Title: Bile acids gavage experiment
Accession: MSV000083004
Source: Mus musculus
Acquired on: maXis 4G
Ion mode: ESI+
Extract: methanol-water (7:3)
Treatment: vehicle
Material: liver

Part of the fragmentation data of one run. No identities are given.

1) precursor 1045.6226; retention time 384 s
Intense [> 33 %]: 520.339,521.341. Moderate [8–33 %]: 104.107,184.072,522.345,544.338,545.339. Faint [≤ 8 %]: 542.320,568.329,1041.672.

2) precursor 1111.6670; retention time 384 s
Intense [> 33 %]: 544.337,568.337,1111.672. Moderate [8–33 %]: 104.108,542.319,545.340,566.321,569.341,590.318,1109.660.

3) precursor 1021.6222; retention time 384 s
Intense [> 33 %]: 520.336,521.341. Moderate [8–33 %]: 104.107,184.071,544.339. Faint [≤ 8 %]: 502.323,522.338,545.340,568.327.

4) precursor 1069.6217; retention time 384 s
Intense [> 33 %]: 544.338,545.342,568.338. Moderate [8–33 %]: 104.108,184.074,520.338,521.345,546.347,569.342,1065.676.

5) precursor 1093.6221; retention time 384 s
Intense [> 33 %]: 568.336,569.341. Moderate [8–33 %]: 104.107,520.335,521.341,544.338,545.341,546.342,570.347,1089.678.

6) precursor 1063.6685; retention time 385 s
Intense [> 33 %]: 520.336,544.337,1063.670. Moderate [8–33 %]: 104.108,184.072,521.342,542.316,545.340. Faint [≤ 8 %]: 522.340,546.341.

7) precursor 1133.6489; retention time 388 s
Intense [> 33 %]: 104.107,566.318,568.339,590.320. Moderate [8–33 %]: 184.074,507.247,518.322,520.342,569.339,591.322.

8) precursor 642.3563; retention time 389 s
Intense [> 33 %]: 283.017,339.289. Moderate [8–33 %]: 152.070,188.092,220.039,340.288,361.273,540.306,558.320,559.318.

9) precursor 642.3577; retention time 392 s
Intense [> 33 %]: 188.091,283.016,339.287. Moderate [8–33 %]: 152.070,206.102,220.034,340.290,361.270,540.308,558.315.

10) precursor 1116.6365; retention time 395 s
Intense [> 33 %]: 496.337. Moderate [8–33 %]: 497.339,518.318. Faint [≤ 8 %]: 104.107,184.074,459.255,498.344,519.316,546.354.

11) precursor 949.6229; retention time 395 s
Intense [> 33 %]: 496.340. Moderate [8–33 %]: 184.072,497.339,518.325. Faint [≤ 8 %]: 185.076,361.267,459.250,478.331,498.344,519.322.

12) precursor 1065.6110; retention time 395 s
Intense [> 33 %]: 496.338,518.320. Moderate [8–33 %]: 104.108,184.074,497.341,519.322,568.340. Faint [≤ 8 %]: 459.244,570.347,1063.676.

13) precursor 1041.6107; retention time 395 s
Intense [> 33 %]: 496.338. Moderate [8–33 %]: 104.107,184.073,497.338,518.318,546.356. Faint [≤ 8 %]: 478.324,498.348,519.324,547.354.

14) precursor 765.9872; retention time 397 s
Intense [> 33 %]: 518.321. Moderate [8–33 %]: 104.108,459.251,519.324. Faint [≤ 8 %]: 105.111,496.341,520.319.

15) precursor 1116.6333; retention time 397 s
Intense [> 33 %]: 496.335. Moderate [8–33 %]: 497.343,518.323. Faint [≤ 8 %]: 104.108,184.072,498.343,519.326,546.347,547.351,568.333.

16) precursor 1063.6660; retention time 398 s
Intense [> 33 %]: 104.108,496.338,518.321,568.333. Moderate [8–33 %]: 459.251,497.340,519.321,569.345,1063.666. Faint [≤ 8 %]: 184.075.

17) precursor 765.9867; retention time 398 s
Intense [> 33 %]: 518.320. Moderate [8–33 %]: 104.108,459.251,496.340,519.321. Faint [≤ 8 %]: 184.071,519.277,520.319,523.364,568.333.

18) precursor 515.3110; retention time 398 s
Intense [> 33 %]: 104.108,459.246. Faint [≤ 8 %]: 86.099,146.980,313.276,460.250.

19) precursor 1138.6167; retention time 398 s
Intense [> 33 %]: 518.320. Moderate [8–33 %]: 104.108,496.338,497.335,519.327. Faint [≤ 8 %]: 184.072,459.240,520.333,522.352,568.334.

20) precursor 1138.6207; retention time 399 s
Intense [> 33 %]: 518.320. Moderate [8–33 %]: 104.107,184.070,496.345,519.325,522.357. Faint [≤ 8 %]: 544.332,546.348,568.322,570.332.

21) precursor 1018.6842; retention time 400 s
Intense [> 33 %]: 104.108,184.073,496.340,518.318,522.352. Moderate [8–33 %]: 497.342,519.325,523.359,544.335. Faint [≤ 8 %]: 185.082.

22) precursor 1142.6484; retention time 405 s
Intense [> 33 %]: 522.352. Moderate [8–33 %]: 523.356,544.338. Faint [≤ 8 %]: 104.107,417.072,518.299,518.331,525.358,545.345,1025.053.

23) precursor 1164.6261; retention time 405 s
Intense [> 33 %]: 544.334. Moderate [8–33 %]: 104.107,522.345,545.341. Faint [≤ 8 %]: 184.072,485.244,523.369,544.274,546.279,546.336.

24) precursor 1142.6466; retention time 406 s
Intense [> 33 %]: 522.355. Moderate [8–33 %]: 104.107,523.360,524.356,544.333. Faint [≤ 8 %]: 184.078,226.018,256.081,545.334,546.331.

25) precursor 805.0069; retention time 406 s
Intense [> 33 %]: 544.332. Moderate [8–33 %]: 104.109,184.070,480.307,485.259,486.268,545.340,546.337. Faint [≤ 8 %]: 472.993,801.624.

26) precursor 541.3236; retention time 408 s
Intense [> 33 %]: 104.109,485.260. Moderate [8–33 %]: 146.984,184.075. Faint [≤ 8 %]: 86.095,283.998,339.286,486.265,539.274,539.343.

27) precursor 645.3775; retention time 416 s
Intense [> 33 %]: 188.092,341.303. Moderate [8–33 %]: 140.069,152.069,170.083,206.099,220.035,283.017,342.308,560.330.

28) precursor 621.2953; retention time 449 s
Intense [> 33 %]: 393.968,477.992,540.006. Moderate [8–33 %]: 125.994,289.940,331.949,352.937,475.994,541.003,558.023.

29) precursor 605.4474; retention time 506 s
Intense [> 33 %]: 325.208. Moderate [8–33 %]: 326.214,341.302. Faint [≤ 8 %]: 160.052,184.143,209.064,253.098,342.297,344.297,572.512.

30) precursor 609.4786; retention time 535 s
Intense [> 33 %]: 327.224. Moderate [8–33 %]: 328.224. Faint [≤ 8 %]: 101.072,169.087,207.096,268.151,283.270,305.242,311.140,419.190.

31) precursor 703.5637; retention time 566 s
Intense [> 33 %]: 184.074. Moderate [8–33 %]: 115.078,177.115,223.104,329.236,335.219. Faint [≤ 8 %]: 185.081,226.952,294.937,370.353.

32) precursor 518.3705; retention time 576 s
Intense [> 33 %]: 361.189. Moderate [8–33 %]: 249.066,305.131,362.192,417.249. Faint [≤ 8 %]: 135.001,205.040,306.128,418.281,473.318.

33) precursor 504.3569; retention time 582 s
Intense [> 33 %]: 235.048,291.113,347.174. Moderate [8–33 %]: 184.887,292.115,348.178,403.235. Faint [≤ 8 %]: 136.005,200.953,404.241.

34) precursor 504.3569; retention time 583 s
Intense [> 33 %]: 235.050,291.115,347.174. Moderate [8–33 %]: 132.986,184.887,215.089,292.123,293.128,348.175,403.244.

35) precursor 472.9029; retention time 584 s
Intense [> 33 %]: 347.178,403.241. Moderate [8–33 %]: 135.003,200.954,291.117,459.302. Faint [≤ 8 %]: 138.073,268.967,269.127,471.230.

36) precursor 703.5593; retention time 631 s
Intense [> 33 %]: 333.201,335.216,703.552. Moderate [8–33 %]: 226.950,334.202,336.215,701.562. Faint [≤ 8 %]: 87.081,125.099,158.964.

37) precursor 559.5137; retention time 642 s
Intense [> 33 %]: 559.511. Moderate [8–33 %]: 97.066,123.040,137.057,181.080,195.098,216.927,226.950,237.109. Faint [≤ 8 %]: 109.104.

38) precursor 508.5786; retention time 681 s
Intense [> 33 %]: 508.578. Moderate [8–33 %]: 177.085,193.076,256.304,284.333. Faint [≤ 8 %]: 95.088,197.072,249.114,277.171,321.255.

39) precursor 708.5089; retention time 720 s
Intense [> 33 %]: 495.270,551.329,607.392,608.393,663.452. Moderate [8–33 %]: 496.268,552.332,553.337,609.409,664.458.

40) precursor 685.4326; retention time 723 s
Intense [> 33 %]: 685.435.

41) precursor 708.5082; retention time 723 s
Intense [> 33 %]: 495.266,551.327,607.390,663.454,664.456. Moderate [8–33 %]: 496.268,552.331,608.397,609.397,665.458.

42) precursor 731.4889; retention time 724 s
Intense [> 33 %]: 686.438,687.442. Moderate [8–33 %]: 281.137,687.375,688.454. Faint [≤ 8 %]: 217.077,437.219,551.326,665.553,689.461.

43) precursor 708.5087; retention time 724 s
Intense [> 33 %]: 495.263,551.328,607.390,608.393,663.453. Moderate [8–33 %]: 439.205,496.266,552.330,664.454. Faint [≤ 8 %]: 609.397.

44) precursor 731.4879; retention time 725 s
Intense [> 33 %]: 686.440,687.440. Moderate [8–33 %]: 688.449. Faint [≤ 8 %]: 194.088,223.092,249.142,267.121,270.113,666.570,729.542.

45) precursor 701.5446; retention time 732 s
Intense [> 33 %]: 333.205,701.549. Moderate [8–33 %]: 334.203. Faint [≤ 8 %]: 137.097,164.083,181.078,194.082,223.090,237.108,352.167.

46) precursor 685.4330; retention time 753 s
Intense [> 33 %]: 685.431. Moderate [8–33 %]: 324.156. Faint [≤ 8 %]: 140.040,158.961,237.107,266.114,295.168,321.139,573.460,683.620.

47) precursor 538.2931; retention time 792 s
Intense [> 33 %]: 200.949,336.924. Moderate [8–33 %]: 453.783,489.795. Faint [≤ 8 %]: 158.958,201.954,240.908,330.843,381.793,415.808.

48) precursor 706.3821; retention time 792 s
Intense [> 33 %]: 184.072. Moderate [8–33 %]: 184.030,185.070,200.950,216.928,226.951,368.882,573.268. Faint [≤ 8 %]: 87.041,233.074.

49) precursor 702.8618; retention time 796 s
Intense [> 33 %]: 226.951. Moderate [8–33 %]: 158.962,362.926,430.912. Faint [≤ 8 %]: 90.978,184.072,227.957,294.901,294.944.

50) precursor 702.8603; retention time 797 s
Intense [> 33 %]: 226.951. Moderate [8–33 %]: 158.964,362.926. Faint [≤ 8 %]: 184.074,227.954,228.953,294.941,363.926,430.916.
